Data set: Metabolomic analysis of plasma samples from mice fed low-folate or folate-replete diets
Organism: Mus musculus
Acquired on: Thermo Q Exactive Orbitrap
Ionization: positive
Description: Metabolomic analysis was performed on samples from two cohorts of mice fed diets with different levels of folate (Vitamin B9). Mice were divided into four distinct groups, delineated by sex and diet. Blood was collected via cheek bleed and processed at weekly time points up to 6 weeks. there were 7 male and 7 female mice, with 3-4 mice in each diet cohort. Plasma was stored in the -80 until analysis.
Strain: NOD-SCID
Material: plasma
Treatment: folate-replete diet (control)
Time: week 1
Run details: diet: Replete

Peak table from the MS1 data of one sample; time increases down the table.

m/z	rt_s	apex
173.021	610	6.4e5
195.003	610	4.9e5
708.277	610	4.5e5
749.941	610	3.7e5
682.130	610	3.7e5
787.660	610	3.0e5
164.067	610	2.7e5
750.091	610	2.2e5
782.063	610	2.0e5
365.105	611	8.3e5
270.100	611	5.3e5
710.737	611	4.8e5
683.314	611	4.3e5
653.563	611	3.5e5
744.393	611	3.2e5
741.294	611	2.1e5
216.985	611	1.8e5
652.473	612	4.3e5
710.919	612	4.0e5
652.170	612	3.4e5
166.071	612	2.6e5
205.118	612	2.3e5
803.405	612	2.1e5
381.079	612	1.5e5
123.040	614	8.1e5
744.536	614	7.1e5
829.222	614	3.2e5
145.986	614	2.7e5
710.830	615	4.6e5
751.394	615	4.5e5
714.327	615	4.4e5
853.493	615	3.1e5
681.858	615	2.7e5
682.039	615	2.6e5
708.180	615	2.3e5
322.847	615	1.4e5
680.010	616	3.7e5
715.902	616	2.7e5
680.098	616	2.4e5
324.845	616	2.4e5
329.005	616	1.8e5
600.278	616	1.8e5
90.091	617	9.5e5
750.344	617	6.4e5
104.135	617	3.6e5
808.110	617	2.9e5
826.214	617	2.8e5
237.911	617	2.8e5
158.154	617	2.5e5
716.422	618	4.9e5
750.042	618	3.1e5
182.084	618	3.1e5
263.160	618	2.6e5
320.083	618	1.6e5
710.235	618	1.5e5
781.913	620	5.7e5
681.903	620	4.1e5
787.912	620	3.3e5
314.074	620	2.9e5
710.967	621	4.7e5
744.488	621	4.6e5
714.375	621	4.2e5
822.750	621	3.7e5
192.032	621	3.5e5
653.429	621	3.2e5
708.324	621	2.6e5
234.025	621	1.9e5
833.381	621	1.8e5
140.118	621	1.8e5
750.391	622	7.6e5
803.230	622	4.5e5
781.661	622	3.6e5
758.718	622	3.0e5
216.014	622	2.9e5
750.249	622	2.9e5
625.205	622	2.8e5
625.078	622	2.8e5
651.639	622	2.3e5
747.533	622	2.1e5
228.196	623	3.6e5
327.127	623	2.8e5
743.688	623	2.8e5
128.953	623	2.5e5
265.112	623	2.2e5
146.027	623	2.1e5
82.014	623	1.8e5
618.181	623	1.7e5
227.064	623	1.6e5
176.067	624	7.5e5
652.300	624	5.2e5
245.113	624	4.4e5
235.080	624	4.0e5
186.124	624	1.8e5
808.172	624	1.8e5
322.847	624	1.8e5
744.058	624	1.6e5
101.060	624	1.6e5
787.812	625	4.7e5
681.812	625	4.6e5
750.296	627	5.1e5
823.012	627	4.7e5
781.964	627	3.7e5
716.148	627	3.5e5
679.878	627	2.7e5
676.084	627	2.1e5
130.159	627	1.3e5
391.960	627	1.3e5
332.156	628	4.3e5
750.584	628	3.7e5
868.682	628	2.0e5
146.165	628	2.0e5
680.098	628	1.8e5
710.876	629	3.2e5
405.199	629	1.8e5
111.055	629	1.6e5
251.054	629	1.4e5
210.899	629	1.2e5
750.344	630	4.2e5
750.440	630	2.4e5
715.616	630	2.2e5
750.248	631	4.0e5
676.129	631	2.9e5
683.223	631	2.8e5
789.411	631	2.6e5
708.420	631	2.3e5
714.185	631	2.1e5
86.060	631	1.5e5
396.916	631	1.1e5
121.966	633	4.7e5
751.545	633	3.9e5
868.566	633	3.1e5
652.344	633	3.1e5
787.711	633	3.0e5
141.051	633	1.5e5
527.158	633	1.4e5
241.155	633	1.3e5
715.804	634	3.6e5
853.368	634	3.3e5
682.038	634	3.0e5
680.055	634	2.7e5
255.064	634	1.8e5
826.164	634	1.7e5
257.149	634	1.7e5
716.191	635	3.8e5
314.123	635	3.3e5
714.518	635	2.5e5
714.424	635	2.4e5
875.123	635	2.2e5
445.164	635	1.9e5
172.116	635	1.7e5
756.550	635	1.5e5
139.050	635	1.3e5
262.140	636	1.0e6
309.165	636	7.9e5
284.121	636	2.9e5
714.373	636	2.8e5
291.155	636	2.4e5
749.891	636	2.0e5
265.009	636	1.7e5
743.592	636	1.7e5
142.026	637	3.3e5
682.131	637	2.9e5
751.496	637	2.8e5
231.098	637	2.6e5
744.871	637	2.5e5
716.327	637	2.0e5
257.074	637	1.8e5
304.027	637	1.4e5
247.034	637	1.2e5
750.200	638	4.8e5
278.987	638	2.9e5
758.830	638	2.2e5
168.138	638	1.8e5
164.008	638	1.7e5
271.027	640	4.5e5
267.020	640	3.8e5
751.445	640	3.3e5
683.177	640	3.0e5
716.373	640	2.6e5
708.228	640	2.4e5
247.129	640	1.8e5
190.993	641	4.5e5
236.073	641	2.4e5
751.644	641	2.0e5
284.995	641	1.9e5
715.519	641	1.8e5
327.008	641	1.8e5
151.983	641	1.5e5
233.161	641	1.4e5
251.041	641	1.3e5
744.775	642	5.9e5
295.150	642	5.2e5
781.811	642	2.9e5
298.137	642	2.3e5
681.949	642	2.1e5
822.748	642	2.0e5
626.288	642	1.4e5
232.140	643	8.8e5
232.165	643	5.2e5
822.800	643	2.7e5
